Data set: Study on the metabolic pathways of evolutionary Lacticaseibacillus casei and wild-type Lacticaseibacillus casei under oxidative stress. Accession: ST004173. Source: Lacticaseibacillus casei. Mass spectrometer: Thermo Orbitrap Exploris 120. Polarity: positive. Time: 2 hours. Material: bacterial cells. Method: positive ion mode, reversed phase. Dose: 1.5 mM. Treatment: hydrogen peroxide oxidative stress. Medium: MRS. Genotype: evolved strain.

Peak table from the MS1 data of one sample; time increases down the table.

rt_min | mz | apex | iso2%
0.64 | 303.202 | 1.8e6 | -
0.64 | 196.081 | 1.8e6 | -
0.64 | 208.616 | 7.5e6 | -
0.64 | 441.100 | 4.5e6 | -
0.64 | 547.198 | 3.4e6 | -
0.64 | 476.161 | 3.0e6 | -
0.64 | 163.060 | 2.7e6 | -
0.64 | 97.028 | 2.6e6 | -
0.64 | 146.118 | 2.5e6 | -
0.64 | 236.113 | 2.5e6 | -
0.64 | 184.064 | 1.9e6 | -
0.64 | 206.152 | 1.8e6 | -
0.64 | 227.064 | 1.8e6 | -
0.65 | 279.047 | 6.4e6 | -
0.65 | 489.193 | 6.4e6 | -
0.65 | 225.016 | 6.3e6 | -
0.65 | 219.047 | 5.6e6 | -
0.65 | 85.028 | 5.4e6 | -
0.65 | 367.135 | 5.0e6 | -
0.65 | 336.140 | 4.6e6 | -
0.65 | 136.043 | 4.2e6 | -
0.65 | 416.225 | 3.4e6 | -
0.65 | 353.167 | 2.8e6 | -
0.65 | 360.150 | 2.7e6 | -
0.65 | 161.092 | 2.3e6 | -
0.65 | 140.011 | 2.2e6 | -
0.65 | 207.621 | 2.1e6 | -
0.65 | 319.124 | 2.1e6 | -
0.65 | 312.129 | 1.8e6 | -
0.65 | 349.135 | 1.8e6 | -
0.65 | 219.097 | 9.5e6 | -
0.65 | 306.048 | 8.1e6 | -
0.65 | 292.114 | 7.1e6 | -
0.65 | 309.129 | 5.3e6 | -
0.65 | 138.055 | 3.9e6 | -
0.65 | 127.039 | 3.6e6 | -
0.65 | 218.123 | 2.7e6 | -
0.65 | 512.022 | 2.0e6 | -
0.65 | 448.167 | 2.0e6 | -
0.65 | 204.056 | 2.0e6 | -
0.66 | 381.079 | 1.2e7 | -
0.66 | 249.108 | 9.5e6 | -
0.66 | 261.156 | 6.2e6 | -
0.66 | 191.103 | 5.0e6 | -
0.66 | 377.130 | 2.9e6 | -
0.66 | 429.936 | 2.8e6 | -
0.66 | 380.677 | 2.6e6 | -
0.66 | 134.117 | 2.6e6 | -
0.66 | 527.913 | 2.6e6 | -
0.66 | 524.165 | 2.2e6 | -
0.66 | 458.187 | 1.8e6 | -
0.66 | 329.157 | 8.7e6 | -
0.66 | 344.101 | 4.8e6 | -
0.66 | 356.076 | 3.4e6 | -
0.66 | 332.156 | 2.3e6 | -
0.66 | 198.087 | 1.9e6 | -
0.67 | 255.145 | 5.5e6 | -
0.67 | 231.097 | 3.4e6 | -
0.67 | 233.063 | 3.4e6 | -
0.67 | 251.114 | 3.1e6 | -
0.67 | 285.167 | 1.8e6 | -
0.67 | 263.087 | 4.8e6 | -
0.67 | 277.103 | 4.7e6 | -
0.67 | 145.061 | 2.7e6 | -
0.67 | 131.118 | 2.5e6 | -
0.67 | 339.127 | 2.3e6 | -
0.67 | 126.066 | 1.9e6 | -
0.68 | 260.197 | 1.2e7 | -
0.68 | 319.161 | 8.6e6 | -
0.68 | 263.106 | 7.5e6 | -
0.68 | 272.135 | 7.4e6 | -
0.68 | 74.096 | 3.8e6 | -
0.68 | 291.907 | 2.8e6 | -
0.68 | 204.087 | 2.3e6 | -
0.68 | 332.967 | 2.1e6 | -
0.68 | 298.101 | 2.1e6 | -
0.68 | 219.109 | 1.7e6 | -
0.68 | 400.230 | 9.8e6 | -
0.68 | 275.135 | 9.7e6 | -
0.68 | 209.092 | 5.4e6 | -
0.68 | 498.231 | 4.9e6 | -
0.68 | 408.234 | 4.9e6 | -
0.68 | 272.172 | 4.1e6 | -
0.68 | 232.129 | 4.0e6 | -
0.68 | 329.193 | 3.9e6 | -
0.68 | 373.925 | 3.3e6 | -
0.68 | 101.060 | 3.2e6 | -
0.68 | 278.134 | 3.0e6 | -
0.68 | 366.667 | 2.0e6 | -
0.69 | 130.602 | 1.2e7 | -
0.69 | 436.715 | 1.2e7 | -
0.69 | 112.051 | 1.1e7 | -
0.69 | 375.151 | 1.0e7 | -
0.69 | 416.196 | 1.0e7 | -
0.69 | 238.618 | 1.0e7 | -
0.69 | 269.161 | 9.3e6 | -
0.69 | 135.084 | 9.1e6 | -
0.69 | 100.591 | 8.4e6 | -
0.69 | 212.104 | 6.6e6 | -
0.69 | 318.130 | 6.2e6 | -
0.69 | 144.102 | 5.2e6 | -
0.69 | 464.728 | 4.9e6 | -
0.69 | 306.129 | 4.7e6 | -
0.69 | 156.077 | 4.3e6 | -
0.69 | 476.229 | 3.4e6 | -
0.69 | 146.081 | 3.0e6 | -
0.69 | 305.145 | 2.9e6 | -
0.69 | 216.098 | 2.8e6 | -
0.69 | 254.087 | 2.5e6 | -
0.69 | 131.103 | 2.3e6 | -
0.69 | 320.109 | 2.3e6 | -
0.69 | 158.961 | 2.1e6 | -
0.69 | 195.615 | 2.0e6 | -
0.69 | 361.208 | 2.0e6 | -
0.69 | 199.071 | 1.8e6 | -
0.69 | 262.103 | 1.1e7 | -
0.69 | 128.071 | 7.3e6 | -
0.69 | 363.151 | 7.3e6 | -
0.69 | 205.118 | 7.1e6 | -
0.69 | 248.124 | 6.6e6 | -
0.69 | 310.154 | 6.3e6 | -
0.69 | 84.081 | 5.9e6 | -
0.69 | 111.055 | 3.8e6 | -
0.69 | 334.125 | 3.7e6 | -
0.69 | 143.081 | 3.4e6 | -
0.69 | 194.631 | 3.4e6 | -
0.69 | 178.107 | 2.7e6 | -
0.69 | 126.055 | 2.4e6 | -
0.69 | 304.161 | 2.4e6 | -
0.69 | 271.650 | 2.3e6 | -
0.69 | 461.202 | 2.2e6 | -
0.69 | 221.624 | 2.0e6 | -
0.69 | 166.108 | 1.9e6 | -
0.69 | 192.106 | 1.8e6 | -
0.69 | 438.172 | 1.7e6 | -
0.69 | 125.071 | 1.7e6 | -
0.69 | 373.172 | 1.0e7 | -
0.69 | 144.605 | 9.8e6 | -
0.69 | 174.118 | 8.0e6 | -
0.69 | 462.183 | 7.4e6 | -
0.69 | 356.691 | 7.4e6 | -
0.69 | 347.229 | 7.3e6 | -
0.69 | 129.102 | 6.7e6 | -
0.69 | 257.142 | 6.4e6 | -
0.69 | 167.110 | 5.7e6 | -
0.69 | 333.141 | 5.6e6 | -
0.69 | 216.626 | 5.4e6 | -
0.69 | 352.664 | 5.3e6 | -
0.69 | 391.146 | 5.2e6 | -
0.69 | 303.203 | 5.0e6 | -
0.69 | 263.653 | 5.0e6 | -
0.69 | 451.711 | 5.0e6 | -
0.69 | 315.655 | 4.9e6 | -
0.69 | 544.272 | 4.7e6 | -
0.69 | 102.091 | 4.5e6 | -
0.69 | 202.623 | 4.4e6 | -
0.69 | 187.623 | 4.4e6 | -
0.69 | 404.177 | 4.2e6 | -
0.69 | 86.096 | 4.2e6 | -
0.69 | 224.128 | 4.1e6 | -
0.69 | 188.121 | 4.0e6 | -
0.69 | 329.182 | 3.6e6 | -
0.69 | 491.757 | 3.6e6 | -
0.69 | 331.209 | 3.5e6 | -
0.69 | 223.634 | 3.5e6 | -
0.69 | 432.172 | 3.2e6 | -
0.69 | 356.193 | 3.1e6 | -
0.69 | 348.140 | 3.0e6 | -
0.69 | 422.250 | 2.9e6 | -
0.69 | 395.167 | 2.8e6 | -
0.69 | 377.167 | 2.5e6 | -
0.69 | 364.135 | 2.5e6 | -
0.69 | 552.751 | 2.4e6 | -
0.69 | 178.600 | 2.3e6 | -
0.69 | 181.108 | 2.3e6 | -
0.69 | 402.246 | 2.3e6 | -
0.69 | 392.204 | 2.2e6 | -
0.69 | 410.183 | 2.2e6 | -
0.69 | 409.188 | 2.2e6 | -
0.69 | 256.645 | 2.2e6 | -
0.69 | 284.658 | 2.1e6 | -
0.69 | 180.136 | 2.0e6 | -
0.69 | 231.631 | 1.9e6 | -
0.69 | 246.615 | 1.9e6 | -
0.69 | 204.134 | 1.8e6 | -
0.69 | 434.188 | 1.8e6 | -
0.69 | 312.167 | 1.8e6 | -
0.69 | 533.218 | 1.7e6 | -
0.69 | 322.161 | 1.7e6 | -
0.70 | 341.685 | 1.3e7 | -
0.70 | 243.158 | 1.3e7 | -
0.70 | 288.203 | 1.3e7 | -
0.70 | 247.129 | 1.3e7 | -
0.70 | 233.113 | 1.2e7 | -
0.70 | 388.182 | 1.1e7 | -
0.70 | 189.123 | 1.1e7 | -
0.70 | 217.129 | 1.1e7 | -
0.70 | 430.193 | 1.1e7 | -
0.70 | 249.145 | 1.1e7 | -
0.70 | 152.057 | 1.1e7 | -
